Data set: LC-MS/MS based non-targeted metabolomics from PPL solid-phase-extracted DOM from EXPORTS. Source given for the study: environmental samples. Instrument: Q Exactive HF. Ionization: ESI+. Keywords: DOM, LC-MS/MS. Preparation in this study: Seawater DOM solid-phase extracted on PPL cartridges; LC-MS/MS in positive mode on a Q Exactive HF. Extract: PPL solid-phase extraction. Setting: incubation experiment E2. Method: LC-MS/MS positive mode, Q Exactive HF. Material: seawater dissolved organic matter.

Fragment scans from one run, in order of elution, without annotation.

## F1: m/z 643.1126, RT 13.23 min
74.097 4
90.977 12
303.322 4
371.163 100
371.217 4
381.166 2
412.190 4
439.149 10
476.489 2
556.585 2

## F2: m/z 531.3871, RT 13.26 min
57.071 5
74.097 8
90.977 10
99.122 5
217.208 28
303.335 10
531.387 100

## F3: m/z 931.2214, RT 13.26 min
88.974 6
216.901 45
226.953 8
230.922 6
303.333 12
807.545 7
931.222 100

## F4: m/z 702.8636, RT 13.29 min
64.982 3
74.097 4
80.949 4
90.977 67
127.075 3
129.988 9
158.964 64
226.952 100
226.976 7
303.309 4
354.836 4
362.928 6
371.162 22
388.652 4
452.242 3
533.171 3

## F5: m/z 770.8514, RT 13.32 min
74.098 5
84.966 4
88.930 4
90.977 61
111.892 4
129.988 11
158.964 59
169.182 5
226.952 100
303.338 5
362.926 12
371.163 47

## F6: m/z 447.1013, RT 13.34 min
90.977 12
142.939 39
303.330 5
311.126 100
352.154 6

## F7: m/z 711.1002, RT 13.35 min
64.950 3
74.097 4
90.977 8
111.142 2
156.176 15
158.964 4
221.200 6
247.129 3
292.265 3
303.332 3
311.127 11
371.163 100
412.191 5
439.151 28
496.350 3

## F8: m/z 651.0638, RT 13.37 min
74.097 7
80.013 3
90.977 25
104.941 4
119.854 4
142.939 17
158.964 6
226.951 5
303.309 8
303.347 8
311.126 100
379.117 21
447.102 7
572.367 5
648.943 5

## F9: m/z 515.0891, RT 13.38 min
74.096 3
90.977 12
142.938 23
158.964 3
217.163 15
217.188 5
218.066 4
303.321 7
311.126 100
352.154 5
379.113 6

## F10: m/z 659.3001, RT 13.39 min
55.034 3
89.932 3
134.053 3
142.159 5
142.939 13
193.160 3
303.337 6
311.127 22
366.005 3
371.163 100
381.880 4
412.187 6

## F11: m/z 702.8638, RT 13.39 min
74.097 17
80.928 4
90.977 71
100.943 4
106.101 4
129.988 11
158.964 59
218.052 12
226.951 100
303.334 5
371.161 23
420.140 6
433.177 4
574.823 4
597.204 4

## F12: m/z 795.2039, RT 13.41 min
74.097 16
311.125 9
371.163 26
397.030 4
399.890 4
517.182 4
659.301 6
724.411 4
795.205 100

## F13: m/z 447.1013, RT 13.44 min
90.977 10
142.939 38
303.329 3
311.126 100
352.154 6

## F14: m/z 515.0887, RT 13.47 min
75.001 5
90.977 13
142.939 24
174.937 4
259.215 4
311.126 100
311.166 8
352.155 6
379.114 8

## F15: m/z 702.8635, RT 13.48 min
74.097 10
90.977 68
129.988 11
158.964 64
174.057 4
216.782 17
216.809 13
226.952 100
303.309 4
303.341 6
362.928 6
371.163 27
373.160 4
389.182 4
398.293 4
439.154 5

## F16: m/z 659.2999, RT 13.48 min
74.097 7
77.951 4
142.159 13
142.939 13
303.342 10
311.126 23
370.869 5
371.162 100
474.311 10
586.449 5

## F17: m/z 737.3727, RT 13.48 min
57.071 4
74.097 14
77.902 3
81.928 5
142.939 4
219.095 14
303.319 5
341.286 4
617.422 24
737.372 100

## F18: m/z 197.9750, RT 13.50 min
62.982 100
85.998 10
90.977 11
129.988 80
142.159 32
165.842 5

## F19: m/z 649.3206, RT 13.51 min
239.088 4
242.208 3
529.373 20
649.323 100

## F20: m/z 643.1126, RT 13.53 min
74.097 6
90.977 12
158.964 3
303.321 6
311.126 4
371.163 100
412.191 3
439.148 12

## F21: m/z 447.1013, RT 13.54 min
90.977 11
106.951 4
142.939 36
150.977 3
154.042 4
303.304 4
303.339 7
311.126 100
352.152 5

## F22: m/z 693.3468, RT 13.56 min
57.071 2
74.097 31
77.036 4
80.948 4
90.977 6
129.988 1
142.939 3
158.964 3
216.270 1
216.923 5
226.951 6
239.085 1
283.112 1
371.162 4
573.397 23
693.347 100

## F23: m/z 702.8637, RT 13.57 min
50.914 3
74.097 4
82.946 3
90.977 72
98.093 3
126.110 3
129.988 11
158.964 59
197.974 4
226.951 100
294.940 5
303.317 4
371.163 22
439.147 5

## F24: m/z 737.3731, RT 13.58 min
61.083 2
74.097 12
81.928 4
81.933 2
108.147 2
127.080 2
303.337 5
462.024 2
617.424 22
737.373 100

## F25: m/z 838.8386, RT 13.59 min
74.097 10
80.948 6
90.977 51
129.988 10
158.964 52
226.952 100
294.940 8
362.926 18
371.162 15
406.049 5
430.914 6
814.169 5

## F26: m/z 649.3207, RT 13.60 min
54.044 2
142.939 3
184.136 2
186.149 4
219.748 4
239.087 3
529.369 24
649.323 100

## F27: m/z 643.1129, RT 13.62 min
74.097 9
90.977 10
158.964 3
303.331 5
371.163 100
412.192 2
439.150 14

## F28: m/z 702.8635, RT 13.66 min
80.949 3
90.977 57
129.987 4
158.964 56
216.951 19
226.951 100
303.324 7
355.152 6
362.924 6
362.974 3
371.164 20
432.731 3
558.656 3

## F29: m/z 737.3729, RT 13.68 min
57.071 3
74.097 19
78.916 2
81.928 5
180.933 2
216.750 9
216.776 5
303.318 5
573.392 2
617.423 23
737.373 100

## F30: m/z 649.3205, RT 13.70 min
154.123 6
161.070 3
186.149 16
217.228 19
239.772 3
303.322 6
529.373 22
533.075 3
612.792 4
649.322 100

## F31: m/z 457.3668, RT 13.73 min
53.083 5
65.022 5
74.097 100
303.330 13

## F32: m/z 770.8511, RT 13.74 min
63.042 4
74.097 4
90.977 69
129.988 9
156.175 5
158.964 53
217.102 26
226.952 100
294.938 6
303.343 5
355.150 5
362.927 7
371.163 40
439.147 5
494.075 4
521.113 4
536.038 4

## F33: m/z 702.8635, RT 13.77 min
90.977 71
129.987 9
158.964 57
202.915 3
224.892 4
226.952 100
265.964 3
278.935 3
355.151 5
362.927 7
371.163 20
373.164 4

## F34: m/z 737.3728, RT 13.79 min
72.906 6
74.097 43
77.886 5
242.853 6
243.040 5
243.069 6
330.917 7
525.545 7
585.970 6
617.419 29
629.703 7
737.374 100

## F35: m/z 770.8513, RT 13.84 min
70.088 4
85.047 4
90.977 74
129.988 8
158.964 53
226.951 100
277.173 4
303.309 4
303.340 5
362.924 13
371.163 26
438.189 4
680.802 4

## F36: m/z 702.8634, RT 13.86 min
55.002 2
62.983 2
80.058 3
89.060 3
90.977 72
129.987 10
138.018 3
158.964 59
218.247 7
218.271 4
226.951 100
265.963 4
294.942 3
303.321 4
362.925 8
371.163 15

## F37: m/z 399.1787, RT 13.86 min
106.879 2
142.939 30
232.856 2
238.128 2
303.331 4
319.224 3
399.179 100

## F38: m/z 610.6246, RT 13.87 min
74.097 23
91.085 3
96.935 4
211.882 3
228.060 3
281.295 26
282.279 100
299.305 33
537.534 10

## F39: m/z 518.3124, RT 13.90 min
57.071 9
71.086 5
72.912 2
74.097 39
153.125 4
202.962 88
220.948 4
220.973 100
235.131 4
243.990 4
315.087 5
318.754 3
333.097 23
445.224 6

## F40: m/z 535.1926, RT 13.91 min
51.910 4
62.982 10
142.939 2
198.965 48
198.986 3
242.954 22
303.318 3
311.090 27
355.079 44
399.180 17
467.205 100

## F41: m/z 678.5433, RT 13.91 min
57.071 3
74.097 13
81.955 3
268.018 3
397.271 79
456.196 4
678.544 100

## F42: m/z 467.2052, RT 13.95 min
51.911 2
62.982 26
80.948 32
81.071 2
82.945 3
90.977 61
116.994 2
198.965 79
204.957 15
216.922 5
234.070 2
242.955 39
272.944 4
303.313 3
303.345 3
311.090 45
355.080 74
399.180 5
467.205 100

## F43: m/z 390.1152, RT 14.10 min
267.001 7
269.170 5
283.030 100
285.012 4
285.046 67
301.040 6
303.308 5
303.344 5

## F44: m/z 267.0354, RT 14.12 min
73.047 100
91.058 91
129.988 4
211.028 7
225.043 7
227.023 11
229.001 30
247.012 5
251.004 9
252.984 26
265.019 21
267.035 22

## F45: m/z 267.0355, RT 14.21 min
61.011 3
73.047 100
75.027 3
91.058 92
114.074 3
210.991 2
211.028 6
222.845 2
225.043 6
227.023 12
228.977 3
229.002 39
247.011 5
248.991 5
251.004 9
252.954 2
252.983 28
265.020 25
267.035 24

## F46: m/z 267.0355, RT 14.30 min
61.011 3
73.047 100
75.027 2
91.058 86
114.074 4
211.027 7
222.853 3
225.043 6
227.023 13
229.002 37
247.012 5
248.989 5
250.975 3
251.005 7
252.984 27
265.020 20
267.035 22

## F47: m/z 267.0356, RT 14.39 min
59.032 3
61.011 4
67.935 2
73.047 100
91.058 85
114.074 2
190.988 3
192.984 5
202.971 3
210.989 3
211.027 6
220.981 23
222.846 3
225.043 6
227.021 11
229.001 33
240.946 3
247.013 4
248.989 4
250.974 3
251.004 8
252.983 29
265.020 17
267.035 23

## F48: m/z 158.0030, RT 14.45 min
57.034 2
63.003 2
72.081 6
74.061 3
78.998 17
87.056 2
97.008 30
100.076 5
106.992 42
113.060 4
116.071 5
125.003 100
148.019 6

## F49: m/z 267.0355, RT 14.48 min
61.011 2
73.047 100
75.027 3
91.058 94
93.037 3
114.074 4
203.881 2
209.013 2
211.027 6
223.028 2
225.043 6
227.022 12
229.002 36
240.946 3
247.012 5
248.990 6
251.004 7
252.984 23
265.020 19
267.035 22

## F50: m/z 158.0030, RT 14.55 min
63.003 2
72.081 3
78.998 14
97.008 31
106.992 41
113.060 3
125.003 100
130.008 2
148.019 5

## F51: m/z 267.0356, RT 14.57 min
73.047 100
75.027 3
91.058 94
92.081 2
114.073 5
125.023 2
192.981 2
211.026 5
219.876 3
222.841 3
225.043 6
227.022 10
229.001 37
240.947 4
247.013 5
248.989 3
251.004 8
252.983 29
265.020 23
267.035 21
